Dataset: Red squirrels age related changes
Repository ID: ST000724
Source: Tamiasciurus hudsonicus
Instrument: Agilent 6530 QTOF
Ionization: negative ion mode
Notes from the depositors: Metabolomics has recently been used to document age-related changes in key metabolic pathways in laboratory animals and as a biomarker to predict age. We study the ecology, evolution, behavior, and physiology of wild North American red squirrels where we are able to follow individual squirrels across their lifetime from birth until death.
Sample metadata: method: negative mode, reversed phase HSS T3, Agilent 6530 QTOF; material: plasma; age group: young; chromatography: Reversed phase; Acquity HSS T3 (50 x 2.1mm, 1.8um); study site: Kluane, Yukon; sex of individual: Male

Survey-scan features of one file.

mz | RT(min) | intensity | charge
348.100 | 22.50 | 2.3e3 | -
739.538 | 22.50 | 2.2e3 | -
596.334 | 22.50 | 2.2e3 | -
579.399 | 22.50 | 1.7e3 | -
436.285 | 22.51 | 1.2e4 | -
736.549 | 22.51 | 8.4e3 | 1
469.344 | 22.51 | 2.6e3 | -
804.536 | 22.51 | 2.3e3 | 1
439.342 | 22.52 | 7.9e3 | 1
640.293 | 22.52 | 6.2e3 | -
582.479 | 22.52 | 5.5e3 | -
626.282 | 22.52 | 4.9e3 | 1
612.307 | 22.52 | 4.6e3 | -
494.326 | 22.52 | 3.6e3 | -
528.312 | 22.52 | 3.4e3 | -
945.636 | 22.52 | 1.6e3 | 1
363.252 | 22.52 | 1.1e4 | 1
690.322 | 22.52 | 4.5e3 | -
924.631 | 22.52 | 3.5e3 | 1
975.642 | 22.52 | 3.3e3 | -
820.520 | 22.52 | 1.9e3 | 1
976.662 | 22.52 | 1.7e3 | -
900.632 | 22.53 | 3.8e3 | 1
435.312 | 22.53 | 3.8e3 | -
174.955 | 22.53 | 2.0e3 | -
413.336 | 22.54 | 1.1e4 | 1
409.296 | 22.54 | 5.0e3 | 1
499.290 | 22.54 | 1.7e3 | -
516.323 | 22.55 | 4.6e3 | -
645.555 | 22.55 | 3.9e3 | 1
728.341 | 22.55 | 1.9e3 | -
962.657 | 22.55 | 1.7e3 | -
438.303 | 22.56 | 9.2e3 | -
660.352 | 22.56 | 9.2e3 | 1
786.565 | 22.56 | 6.7e3 | 1
459.311 | 22.56 | 6.3e3 | 1
441.322 | 22.56 | 6.0e3 | 1
938.647 | 22.56 | 4.0e3 | -
325.273 | 22.56 | 3.1e3 | -
678.315 | 22.56 | 3.1e3 | -
406.147 | 22.56 | 3.0e3 | -
650.326 | 22.56 | 2.8e3 | -
664.297 | 22.56 | 2.5e3 | -
392.167 | 22.56 | 2.0e3 | -
439.333 | 22.57 | 6.5e3 | -
758.570 | 22.57 | 5.4e3 | -
405.089 | 22.57 | 1.9e3 | -
487.318 | 22.57 | 1.8e3 | -
325.209 | 22.57 | 1.7e3 | -
415.121 | 22.57 | 1.7e3 | -
413.192 | 22.57 | 9.7e3 | 1
367.246 | 22.57 | 9.5e3 | 1
413.264 | 22.57 | 6.7e3 | 1
134.893 | 22.57 | 4.4e3 | -
457.283 | 22.57 | 4.2e3 | -
647.353 | 22.57 | 4.0e3 | -
403.162 | 22.57 | 3.2e3 | -
798.564 | 22.57 | 3.1e3 | 1
431.160 | 22.57 | 3.1e3 | -
945.613 | 22.57 | 2.9e3 | 1
812.579 | 22.57 | 2.8e3 | 1
692.412 | 22.57 | 2.7e3 | 1
382.269 | 22.57 | 2.6e3 | -
489.343 | 22.57 | 2.6e3 | -
706.413 | 22.57 | 1.9e3 | -
429.299 | 22.57 | 1.9e3 | -
117.929 | 22.57 | 1.7e3 | -
468.341 | 22.57 | 1.7e3 | -
555.439 | 22.58 | 1.0e4 | 1
657.371 | 22.58 | 7.7e3 | -
877.629 | 22.58 | 7.2e3 | 1
450.172 | 22.58 | 6.8e3 | 1
265.217 | 22.58 | 6.5e3 | 1
696.371 | 22.58 | 3.4e3 | -
871.610 | 22.58 | 3.4e3 | 1
464.153 | 22.58 | 3.3e3 | 1
353.203 | 22.58 | 2.7e3 | -
635.388 | 22.58 | 2.6e3 | -
471.310 | 22.58 | 2.2e3 | -
707.401 | 22.58 | 2.0e3 | 1
649.345 | 22.58 | 1.9e3 | -
128.950 | 22.58 | 1.8e3 | -
422.145 | 22.58 | 1.7e3 | -
473.325 | 22.59 | 5.7e3 | 1
914.617 | 22.59 | 5.6e3 | 1
423.313 | 22.59 | 2.3e3 | -
887.576 | 22.59 | 2.1e3 | -
858.538 | 22.59 | 2.0e3 | -
347.218 | 22.59 | 2.0e3 | -
985.659 | 22.59 | 1.7e3 | -
868.571 | 22.60 | 9.5e3 | 1
297.244 | 22.60 | 6.0e3 | -
985.665 | 22.60 | 2.3e3 | 1
785.490 | 22.61 | 2.8e3 | -
580.365 | 22.62 | 9.1e3 | 1
637.357 | 22.62 | 7.3e3 | -
974.704 | 22.62 | 5.3e3 | 1
658.390 | 22.62 | 4.3e3 | -
641.298 | 22.62 | 2.2e3 | -
614.365 | 22.62 | 2.2e3 | -
633.378 | 22.62 | 2.1e3 | -
866.592 | 22.62 | 1.9e3 | -
509.341 | 22.62 | 1.8e3 | -
714.510 | 22.62 | 1.8e3 | -
776.582 | 22.62 | 6.0e3 | 1
299.227 | 22.62 | 3.9e3 | -
936.663 | 22.62 | 3.6e3 | -
548.299 | 22.62 | 2.9e3 | -
745.578 | 22.62 | 2.7e3 | 1
844.572 | 22.62 | 2.3e3 | -
487.334 | 22.62 | 2.1e3 | 1
834.534 | 22.62 | 2.0e3 | 1
628.322 | 22.62 | 1.9e3 | -
394.301 | 22.62 | 1.7e3 | -
321.204 | 22.63 | 1.0e4 | 1
599.507 | 22.63 | 5.4e3 | 1
585.491 | 22.63 | 4.5e3 | 1
353.144 | 22.63 | 4.2e3 | -
450.303 | 22.63 | 4.1e3 | -
426.170 | 22.63 | 3.7e3 | -
634.386 | 22.63 | 3.3e3 | -
353.196 | 22.63 | 2.7e3 | -
784.584 | 22.63 | 1.8e3 | -
440.150 | 22.63 | 1.7e3 | 1
759.591 | 22.63 | 1.7e3 | -
542.339 | 22.64 | 1.0e4 | -
620.361 | 22.64 | 4.2e3 | -
544.332 | 22.64 | 3.8e3 | -
401.150 | 22.64 | 2.8e3 | -
760.588 | 22.64 | 2.7e3 | -
642.374 | 22.64 | 2.6e3 | -
382.146 | 22.64 | 2.4e3 | -
987.675 | 22.64 | 2.3e3 | 1
638.351 | 22.64 | 2.2e3 | -
372.120 | 22.64 | 1.8e3 | -
464.314 | 22.65 | 1.2e4 | -
381.261 | 22.65 | 9.5e3 | 1
593.275 | 22.65 | 9.0e3 | 1
309.205 | 22.65 | 4.0e3 | -
461.325 | 22.65 | 3.6e3 | -
365.247 | 22.65 | 2.9e3 | -
622.393 | 22.65 | 2.4e3 | -
341.143 | 22.65 | 1.9e3 | -
489.355 | 22.66 | 3.3e3 | 1
618.377 | 22.66 | 2.8e3 | -
405.300 | 22.66 | 2.3e3 | 1
491.362 | 22.66 | 1.8e3 | -
174.955 | 22.66 | 1.7e3 | -
704.340 | 22.67 | 4.7e3 | -
962.653 | 22.67 | 4.6e3 | 1
373.311 | 22.67 | 4.5e3 | -
544.253 | 22.67 | 3.2e3 | -
374.314 | 22.67 | 2.0e3 | -
545.255 | 22.67 | 2.0e3 | -
698.325 | 22.67 | 1.7e3 | -
401.290 | 22.67 | 7.9e3 | 1
647.507 | 22.67 | 5.3e3 | 1
633.491 | 22.67 | 5.2e3 | 1
824.580 | 22.67 | 5.0e3 | 1
500.225 | 22.67 | 2.4e3 | -
355.285 | 22.68 | 8.5e3 | 1
898.616 | 22.69 | 1.7e3 | -
407.315 | 22.69 | 1.7e3 | -
605.441 | 22.70 | 4.4e3 | 1
764.553 | 22.70 | 4.0e3 | -
508.342 | 22.71 | 8.1e3 | 1
548.299 | 22.71 | 4.0e3 | 1
587.504 | 22.71 | 3.9e3 | -
287.222 | 22.71 | 2.9e3 | -
573.491 | 22.71 | 2.8e3 | 1
607.455 | 22.71 | 2.6e3 | -
291.233 | 22.71 | 2.4e3 | -
414.171 | 22.71 | 2.0e3 | -
255.233 | 22.71 | 1.8e3 | -
673.519 | 22.72 | 4.0e3 | -
659.507 | 22.72 | 8.9e3 | 1
626.323 | 22.72 | 3.1e3 | -
738.401 | 22.72 | 1.7e3 | -
710.421 | 22.73 | 8.6e3 | 1
690.399 | 22.73 | 7.9e3 | 1
943.639 | 22.73 | 5.9e3 | -
403.159 | 22.73 | 5.9e3 | 1
734.423 | 22.73 | 5.5e3 | -
283.247 | 22.73 | 4.1e3 | -
967.636 | 22.73 | 3.8e3 | -
476.187 | 22.73 | 3.4e3 | 1
714.402 | 22.73 | 3.2e3 | -
894.591 | 22.73 | 3.0e3 | -
956.690 | 22.73 | 2.4e3 | -
550.355 | 22.73 | 2.3e3 | -
666.398 | 22.74 | 1.1e4 | 1
919.634 | 22.74 | 9.4e3 | -
870.585 | 22.74 | 8.7e3 | 1
945.645 | 22.74 | 7.2e3 | 1
944.645 | 22.74 | 5.7e3 | -
426.307 | 22.74 | 5.3e3 | -
422.134 | 22.74 | 3.5e3 | -
685.406 | 22.74 | 2.9e3 | -
697.441 | 22.74 | 2.4e3 | -
938.586 | 22.74 | 2.0e3 | 1
297.242 | 22.74 | 1.9e3 | -
439.340 | 22.75 | 9.2e3 | -
383.309 | 22.75 | 5.2e3 | -
407.316 | 22.75 | 3.5e3 | -
603.429 | 22.75 | 2.7e3 | 1
907.672 | 22.75 | 2.7e3 | 1
440.337 | 22.75 | 2.6e3 | -
439.206 | 22.75 | 2.4e3 | -
461.321 | 22.75 | 2.2e3 | -
477.326 | 22.75 | 2.2e3 | -
354.301 | 22.75 | 2.0e3 | -
805.596 | 22.75 | 1.9e3 | -
623.448 | 22.75 | 1.8e3 | -
976.684 | 22.75 | 1.8e3 | -
665.412 | 22.75 | 1.7e3 | -
920.650 | 22.76 | 9.4e3 | 1
466.167 | 22.76 | 9.0e3 | -
700.400 | 22.76 | 7.9e3 | 1
459.297 | 22.76 | 7.5e3 | 1
861.553 | 22.76 | 6.1e3 | 1
421.332 | 22.76 | 5.5e3 | 1
469.339 | 22.76 | 5.4e3 | -
589.448 | 22.76 | 5.2e3 | 1
117.929 | 22.76 | 4.4e3 | -
740.522 | 22.76 | 4.3e3 | 1
353.203 | 22.76 | 4.3e3 | -
764.525 | 22.76 | 4.2e3 | -
449.325 | 22.76 | 4.1e3 | -
609.470 | 22.76 | 4.1e3 | 1
591.460 | 22.76 | 4.0e3 | 1
608.463 | 22.76 | 3.8e3 | -
425.329 | 22.76 | 3.7e3 | -
397.230 | 22.76 | 3.6e3 | -
587.432 | 22.76 | 3.6e3 | 1
640.409 | 22.76 | 3.5e3 | -
463.332 | 22.76 | 3.4e3 | -
557.385 | 22.76 | 2.9e3 | -
118.926 | 22.76 | 2.7e3 | -
517.385 | 22.76 | 2.5e3 | -
934.636 | 22.76 | 2.4e3 | 1
114.934 | 22.76 | 2.2e3 | -
703.497 | 22.76 | 2.2e3 | 1
479.338 | 22.76 | 2.1e3 | -
980.673 | 22.76 | 2.0e3 | 1
519.397 | 22.76 | 1.8e3 | -
413.324 | 22.76 | 1.7e3 | -
217.029 | 22.76 | 1.7e3 | -
883.678 | 22.77 | 1.1e4 | 1
436.124 | 22.77 | 9.1e3 | 1
661.400 | 22.77 | 8.4e3 | 1
507.336 | 22.77 | 5.9e3 | -
215.033 | 22.77 | 5.3e3 | -
877.660 | 22.77 | 5.1e3 | 1
387.255 | 22.77 | 4.3e3 | 1
444.071 | 22.77 | 3.9e3 | -
491.346 | 22.77 | 3.1e3 | -
725.578 | 22.77 | 2.7e3 | 1
963.624 | 22.77 | 2.6e3 | 1
447.326 | 22.77 | 2.3e3 | -
293.182 | 22.77 | 2.1e3 | -
405.107 | 22.77 | 2.1e3 | -
110.976 | 22.77 | 2.0e3 | -
623.456 | 22.77 | 1.9e3 | -
893.631 | 22.77 | 1.8e3 | -
684.424 | 22.77 | 1.8e3 | -
689.441 | 22.77 | 1.7e3 | -
197.809 | 22.77 | 1.7e3 | -
134.894 | 22.77 | 7.7e3 | -
658.393 | 22.77 | 6.5e3 | 1
193.857 | 22.77 | 6.4e3 | -
191.860 | 22.77 | 6.1e3 | -
951.665 | 22.77 | 4.5e3 | 1
399.326 | 22.77 | 4.3e3 | -
717.433 | 22.77 | 4.3e3 | 1
456.140 | 22.77 | 4.3e3 | 1
396.141 | 22.77 | 4.1e3 | 1
153.869 | 22.77 | 3.9e3 | -
424.153 | 22.77 | 3.4e3 | -
155.866 | 22.77 | 2.6e3 | -
641.412 | 22.77 | 2.4e3 | -
444.151 | 22.77 | 2.4e3 | -
98.939 | 22.77 | 2.3e3 | -
680.388 | 22.77 | 2.0e3 | -
494.109 | 22.77 | 2.0e3 | -
131.047 | 22.77 | 1.9e3 | -
145.925 | 22.77 | 1.9e3 | -
195.810 | 22.77 | 1.7e3 | -
450.179 | 22.77 | 1.7e3 | -
405.176 | 22.78 | 4.7e3 | -
409.188 | 22.78 | 3.6e3 | -
639.417 | 22.78 | 3.6e3 | -
601.446 | 22.78 | 3.2e3 | 1
414.130 | 22.78 | 2.4e3 | -
676.400 | 22.78 | 2.4e3 | -
750.394 | 22.78 | 2.1e3 | -
709.434 | 22.78 | 2.0e3 | -
990.690 | 22.78 | 1.8e3 | -
492.115 | 22.78 | 1.8e3 | -
738.375 | 22.78 | 1.7e3 | -
816.612 | 22.79 | 9.2e3 | 1
694.431 | 22.79 | 4.8e3 | 1
433.173 | 22.79 | 2.8e3 | -
473.311 | 22.79 | 2.6e3 | -
653.370 | 22.79 | 2.2e3 | -
708.441 | 22.80 | 3.8e3 | -
483.196 | 22.80 | 2.3e3 | -
407.106 | 22.80 | 2.0e3 | -
652.377 | 22.80 | 1.9e3 | -
313.238 | 22.80 | 1.7e3 | -
674.423 | 22.81 | 2.9e3 | 1
335.221 | 22.81 | 2.6e3 | -
830.653 | 22.81 | 2.3e3 | 1
367.159 | 22.81 | 2.1e3 | -
570.453 | 22.81 | 1.8e3 | -
394.182 | 22.81 | 1.7e3 | -
408.162 | 22.82 | 2.9e3 | -
355.320 | 22.82 | 2.7e3 | 1
552.367 | 22.82 | 6.0e3 | 1
417.137 | 22.82 | 2.9e3 | -
427.164 | 22.83 | 5.5e3 | -
532.303 | 22.83 | 4.8e3 | 1
429.165 | 22.83 | 2.5e3 | -
415.320 | 22.83 | 2.4e3 | 1
419.137 | 22.83 | 1.9e3 | -
248.962 | 22.83 | 1.9e3 | -
522.273 | 22.83 | 1.9e3 | -
650.369 | 22.84 | 9.7e3 | 1
299.258 | 22.84 | 7.2e3 | 1
494.326 | 22.84 | 6.7e3 | 1
982.709 | 22.84 | 5.1e3 | 1
508.272 | 22.84 | 2.8e3 | -
718.356 | 22.84 | 2.7e3 | -
668.324 | 22.84 | 2.3e3 | -
586.256 | 22.84 | 1.7e3 | -
637.402 | 22.85 | 2.1e3 | -
662.419 | 22.86 | 3.5e3 | -
860.601 | 22.86 | 1.9e3 | -
792.610 | 22.87 | 4.5e3 | -
557.454 | 22.87 | 3.0e3 | -
353.305 | 22.87 | 2.1e3 | -
369.244 | 22.87 | 1.1e4 | -
637.522 | 22.87 | 7.6e3 | -
315.194 | 22.87 | 6.9e3 | -
823.632 | 22.87 | 5.5e3 | 1
613.405 | 22.87 | 4.7e3 | 1
670.429 | 22.87 | 4.5e3 | 1
663.415 | 22.87 | 4.0e3 | -
372.140 | 22.87 | 4.0e3 | -
153.868 | 22.87 | 3.4e3 | -
370.241 | 22.87 | 3.2e3 | -
531.351 | 22.87 | 2.7e3 | -
544.356 | 22.87 | 2.6e3 | -
391.208 | 22.88 | 1.2e4 | 1
374.235 | 22.88 | 1.2e4 | -
644.412 | 22.88 | 1.0e4 | 1
416.078 | 22.88 | 9.0e3 | 1
688.437 | 22.88 | 8.7e3 | 1
534.322 | 22.88 | 8.2e3 | 1
412.125 | 22.88 | 7.7e3 | 1
764.613 | 22.88 | 7.6e3 | 1
418.157 | 22.88 | 6.6e3 | 1
442.168 | 22.88 | 6.6e3 | 1
191.861 | 22.88 | 5.6e3 | -
661.522 | 22.88 | 5.3e3 | 1
432.140 | 22.88 | 5.2e3 | 1
215.033 | 22.88 | 5.2e3 | -
610.396 | 22.88 | 5.2e3 | -
591.453 | 22.88 | 5.0e3 | -
811.678 | 22.88 | 4.9e3 | 1
193.857 | 22.88 | 4.9e3 | -
873.645 | 22.88 | 4.9e3 | 1
479.373 | 22.88 | 4.5e3 | -
400.158 | 22.88 | 4.5e3 | -
385.188 | 22.88 | 4.2e3 | -
653.403 | 22.88 | 4.1e3 | -
611.406 | 22.88 | 4.0e3 | -
975.712 | 22.88 | 3.8e3 | 1
515.360 | 22.88 | 3.5e3 | 1
469.338 | 22.88 | 3.2e3 | -
898.666 | 22.88 | 3.2e3 | 1
502.183 | 22.88 | 3.1e3 | -
805.659 | 22.88 | 2.9e3 | -
879.664 | 22.88 | 2.9e3 | -
353.186 | 22.88 | 2.8e3 | -
409.329 | 22.88 | 2.7e3 | -
592.425 | 22.88 | 2.7e3 | -
741.525 | 22.88 | 2.5e3 | -
321.220 | 22.88 | 2.4e3 | -
448.347 | 22.88 | 2.2e3 | -
475.300 | 22.88 | 2.2e3 | -
622.379 | 22.88 | 2.0e3 | -
504.175 | 22.88 | 1.9e3 | -
195.853 | 22.88 | 1.8e3 | -
423.341 | 22.88 | 1.8e3 | -
651.528 | 22.89 | 1.1e4 | 1
435.346 | 22.89 | 1.0e4 | 1
387.208 | 22.89 | 8.9e3 | 1
657.484 | 22.89 | 8.6e3 | 1
429.186 | 22.89 | 8.1e3 | 1
363.208 | 22.89 | 7.0e3 | 1
